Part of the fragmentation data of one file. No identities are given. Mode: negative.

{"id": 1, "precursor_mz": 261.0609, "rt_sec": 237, "mz_values": [179.0578, 164.0343, 122.0363], "intensity_values": [100, 24, 7]}

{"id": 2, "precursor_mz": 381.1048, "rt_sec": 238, "mz_values": [179.0578, 217.0033], "intensity_values": [100, 9]}

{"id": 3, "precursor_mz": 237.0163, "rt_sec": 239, "mz_values": [179.0578, 164.0345, 122.0361, 135.1672, 187.9399, 151.9317, 198.1167, 93.9400], "intensity_values": [100, 28, 5, 3, 3, 3, 3, 3]}

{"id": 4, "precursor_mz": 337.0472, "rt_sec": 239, "mz_values": [179.0579, 164.0342, 310.6612, 170.8994, 75.0847, 89.9443, 107.0510, 82.9717], "intensity_values": [100, 11, 9, 8, 7, 7, 7, 6]}

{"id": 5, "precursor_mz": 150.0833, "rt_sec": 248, "mz_values": [150.0832], "intensity_values": [100]}

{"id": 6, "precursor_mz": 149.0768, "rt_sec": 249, "mz_values": [149.0769, 121.0293, 107.1293, 75.9558], "intensity_values": [100, 1, 1, 1]}

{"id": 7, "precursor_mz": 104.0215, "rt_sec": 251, "mz_values": [76.3717, 87.9497, 101.1519, 77.9142], "intensity_values": [100, 94, 91, 84]}

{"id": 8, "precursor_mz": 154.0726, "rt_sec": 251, "mz_values": [154.0726, 94.9812, 79.8915, 82.0712], "intensity_values": [100, 2, 1, 1]}

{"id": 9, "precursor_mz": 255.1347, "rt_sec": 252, "mz_values": [145.0617, 172.9577, 154.9472, 255.1348, 167.1074, 194.9389, 127.0513], "intensity_values": [100, 73, 47, 15, 13, 4, 4]}

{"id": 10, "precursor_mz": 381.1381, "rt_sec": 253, "mz_values": [217.0028, 249.0959, 336.1324], "intensity_values": [100, 49, 17]}

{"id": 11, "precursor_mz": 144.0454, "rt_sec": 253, "mz_values": [144.0454], "intensity_values": [100]}

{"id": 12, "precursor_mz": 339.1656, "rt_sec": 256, "mz_values": [339.1656, 101.0250, 109.9816, 109.9923, 159.9452, 332.8416, 149.0939, 139.8810, 99.9785, 76.1070], "intensity_values": [100, 11, 2, 2, 2, 2, 2, 2, 2, 1]}

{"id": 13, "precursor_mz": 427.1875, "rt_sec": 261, "mz_values": [427.1876, 285.9899, 395.1616, 267.7480, 276.8932], "intensity_values": [100, 7, 7, 5, 4]}

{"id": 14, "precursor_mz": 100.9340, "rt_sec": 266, "mz_values": [100.9340, 77.0190], "intensity_values": [100, 1]}

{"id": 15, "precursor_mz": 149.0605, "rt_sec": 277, "mz_values": [149.0606, 102.3378, 76.5197, 115.4345, 82.9163], "intensity_values": [100, 1, 1, 1, 1]}

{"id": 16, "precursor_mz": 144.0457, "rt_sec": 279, "mz_values": [144.0458, 99.9270], "intensity_values": [100, 1]}

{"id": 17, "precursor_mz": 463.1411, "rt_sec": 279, "mz_values": [261.0960, 262.1039, 403.1202, 217.0029, 247.0801, 287.0732, 385.1093, 343.0997], "intensity_values": [100, 39, 32, 32, 10, 9, 5, 4]}

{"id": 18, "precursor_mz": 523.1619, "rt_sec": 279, "mz_values": [261.0958, 141.0168, 403.1193, 262.1034, 343.0984, 247.0800, 177.0242, 342.3130, 440.6879, 209.0076, 346.0692, 127.9348, 459.0942, 192.0434, 245.7227], "intensity_values": [100, 92, 72, 30, 15, 5, 5, 4, 4, 4, 4, 4, 4, 4, 3]}

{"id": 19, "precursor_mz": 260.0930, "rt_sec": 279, "mz_values": [260.0922, 246.0727, 216.0903, 245.0693, 201.0665, 84.8775], "intensity_values": [100, 37, 25, 4, 2, 2]}

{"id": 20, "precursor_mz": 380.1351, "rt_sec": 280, "mz_values": [261.0964, 260.0924, 216.0902, 247.0807], "intensity_values": [100, 10, 4, 4]}

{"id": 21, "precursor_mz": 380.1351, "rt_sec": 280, "mz_values": [261.0964, 260.0924, 216.0902, 247.0807], "intensity_values": [100, 10, 4, 4]}

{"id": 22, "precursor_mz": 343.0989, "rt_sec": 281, "mz_values": [300.0048, 261.0959, 256.0148, 158.9622, 227.9839, 245.9941, 274.0253, 103.9210, 216.0897, 271.9734], "intensity_values": [100, 56, 38, 10, 10, 8, 8, 6, 6, 4]}

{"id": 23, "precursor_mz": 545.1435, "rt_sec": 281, "mz_values": [261.0956, 262.1035, 403.1201, 344.1070, 217.0025, 343.0990, 365.0812, 367.0970, 299.0059, 198.8058, 340.6928, 153.0711, 75.9731, 193.0903, 198.0927], "intensity_values": [100, 96, 56, 44, 44, 41, 25, 11, 7, 7, 7, 6, 6, 6, 6]}

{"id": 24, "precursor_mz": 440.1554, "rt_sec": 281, "mz_values": [261.0960, 260.0917], "intensity_values": [100, 8]}

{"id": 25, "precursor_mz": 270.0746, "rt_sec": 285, "mz_values": [188.0716, 210.0536, 142.0659], "intensity_values": [100, 69, 3]}

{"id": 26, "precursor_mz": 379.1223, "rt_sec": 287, "mz_values": [247.0803, 261.0957], "intensity_values": [100, 23]}

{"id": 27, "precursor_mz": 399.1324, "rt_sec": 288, "mz_values": [210.0535, 188.0716, 261.8900, 243.8796, 399.1314, 161.8670, 325.7978, 246.2949, 142.0921, 246.8427, 85.9037], "intensity_values": [100, 95, 14, 14, 6, 4, 4, 3, 3, 3, 3]}

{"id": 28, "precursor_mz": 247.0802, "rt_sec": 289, "mz_values": [247.0803, 202.0741, 148.8997, 134.1706, 128.8641, 92.0758, 102.9231], "intensity_values": [100, 12, 1, 1, 1, 1, 1]}

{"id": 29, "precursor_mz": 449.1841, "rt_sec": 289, "mz_values": [427.8869, 263.3252, 144.0473, 188.1031, 204.0725, 261.7382, 79.9687, 112.9054, 198.8788, 75.9030], "intensity_values": [100, 97, 91, 85, 77, 76, 75, 74, 74, 62]}

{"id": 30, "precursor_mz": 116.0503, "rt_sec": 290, "mz_values": [99.9265, 116.0505], "intensity_values": [100, 27]}

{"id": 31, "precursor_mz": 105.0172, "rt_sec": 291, "mz_values": [82.3773, 91.7916, 98.5224, 99.5941, 81.5124, 75.7596], "intensity_values": [100, 90, 84, 82, 74, 73]}

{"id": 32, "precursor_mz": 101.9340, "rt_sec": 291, "mz_values": [101.9342, 77.7947, 87.7607, 77.5977], "intensity_values": [100, 6, 6, 5]}

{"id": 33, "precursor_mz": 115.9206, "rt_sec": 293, "mz_values": [99.9266], "intensity_values": [100]}

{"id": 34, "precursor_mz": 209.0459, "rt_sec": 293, "mz_values": [121.0297, 209.0459, 126.9052], "intensity_values": [100, 19, 14]}

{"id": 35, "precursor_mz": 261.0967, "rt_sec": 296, "mz_values": [261.0966, 246.0731, 216.0904], "intensity_values": [100, 3, 2]}

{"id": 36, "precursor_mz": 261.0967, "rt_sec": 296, "mz_values": [261.0966, 246.0731, 216.0904], "intensity_values": [100, 3, 2]}

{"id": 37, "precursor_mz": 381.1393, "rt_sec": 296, "mz_values": [261.0966, 216.0904, 247.0809], "intensity_values": [100, 5, 4]}

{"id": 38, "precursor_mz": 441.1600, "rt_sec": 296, "mz_values": [261.0966, 126.9053], "intensity_values": [100, 31]}

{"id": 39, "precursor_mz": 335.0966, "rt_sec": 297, "mz_values": [247.0803, 315.0416, 261.0951], "intensity_values": [100, 34, 5]}

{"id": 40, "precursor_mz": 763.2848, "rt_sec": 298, "mz_values": [261.0966, 381.1391, 247.0809], "intensity_values": [100, 23, 7]}
